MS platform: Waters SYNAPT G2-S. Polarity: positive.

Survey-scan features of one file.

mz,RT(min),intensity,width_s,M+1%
530.523,21.72,4.8e2,7,-
571.591,21.72,3.3e2,62,-
360.952,21.73,3.2e2,46,-
803.228,21.73,2.9e2,8,-
615.395,21.73,2.2e2,41,-
666.582,21.75,2.9e2,12,41
556.434,21.75,2.3e2,12,-
430.081,21.75,2.2e2,19,-
392.243,21.77,4.6e2,5,-
176.951,21.77,3.2e2,38,-
155.068,21.77,3.0e2,15,-
269.020,21.80,2.5e2,6,-
202.965,21.80,2.5e2,88,-
356.065,21.81,4.8e2,43,-
266.995,21.81,3.2e2,13,-
407.179,21.81,2.3e2,33,-
710.197,21.83,2.7e2,28,-
199.177,21.83,2.2e2,8,-
416.032,21.85,3.8e2,14,-
689.186,21.85,2.7e2,15,-
160.899,21.87,3.9e2,52,-
530.516,21.87,3.5e2,7,-
242.278,21.87,2.7e2,12,-
310.162,21.87,2.2e2,13,-
194.151,21.88,5.4e2,22,-
231.062,21.88,3.8e2,28,-
282.048,21.88,3.5e2,32,-
366.407,21.88,3.4e2,19,-
230.137,21.88,3.1e2,17,-
333.000,21.88,2.2e2,6,-
359.116,21.88,2.2e2,16,-
148.995,21.90,2.8e2,21,-
327.377,21.90,2.7e2,28,-
614.172,21.92,4.6e2,39,-
726.218,21.92,2.6e2,49,-
158.976,21.93,3.3e2,9,-
786.221,21.93,2.8e2,17,-
346.126,21.93,2.2e2,16,-
165.111,21.93,2.1e2,32,-
149.024,21.95,3.7e2,27,-
727.218,21.95,3.5e2,18,-
400.980,21.95,3.1e2,10,-
277.101,21.95,2.5e2,26,-
386.117,21.95,2.4e2,20,-
194.077,21.95,2.4e2,49,-
265.112,21.97,5.4e2,34,-
335.335,21.97,4.0e2,30,-
707.131,21.97,3.9e2,17,-
666.576,21.97,3.3e2,59,-
253.045,21.97,2.7e2,38,-
253.223,21.97,2.5e2,16,-
504.099,21.97,2.2e2,19,-
763.206,21.99,4.8e2,35,-
170.127,21.99,3.8e2,23,-
570.593,21.99,3.4e2,9,-
331.056,21.99,3.0e2,34,-
247.036,21.99,3.0e2,5,-
529.508,21.99,2.7e2,12,-
430.083,22.00,3.4e2,13,-
836.240,22.00,3.0e2,7,-
751.219,22.00,2.9e2,8,-
365.152,22.00,2.4e2,18,-
261.126,22.00,2.1e2,35,-
114.892,22.02,5.4e2,28,-
310.197,22.02,3.0e2,32,-
803.229,22.02,2.9e2,33,-
763.195,22.02,2.5e2,8,-
378.916,22.02,2.4e2,36,-
294.925,22.02,2.2e2,21,-
488.502,22.04,5.0e2,35,-
350.105,22.04,4.6e2,27,-
780.150,22.04,4.1e2,11,-
282.088,22.04,3.2e2,20,-
352.120,22.04,3.1e2,10,-
329.030,22.04,2.8e2,7,-
245.011,22.04,2.8e2,5,-
127.073,22.04,2.5e2,45,-
214.250,22.04,2.1e2,68,-
472.444,22.07,4.1e2,24,-
288.085,22.07,3.2e2,22,-
294.172,22.07,2.1e2,12,-
226.177,22.08,4.9e2,63,-
531.525,22.08,4.4e2,7,-
150.110,22.08,4.4e2,31,-
217.101,22.08,3.3e2,42,-
763.215,22.08,3.0e2,17,-
158.995,22.08,2.5e2,27,-
334.134,22.08,2.3e2,12,-
164.969,22.08,2.1e2,44,-
326.962,22.10,3.1e2,45,-
321.126,22.10,2.4e2,17,-
346.345,22.10,2.2e2,9,-
275.102,22.12,3.8e2,33,-
571.590,22.12,3.7e2,27,-
394.435,22.12,3.6e2,17,-
329.027,22.12,3.3e2,22,-
304.056,22.12,3.2e2,33,-
360.957,22.12,3.0e2,11,-
615.446,22.12,2.7e2,14,-
185.078,22.12,2.3e2,25,-
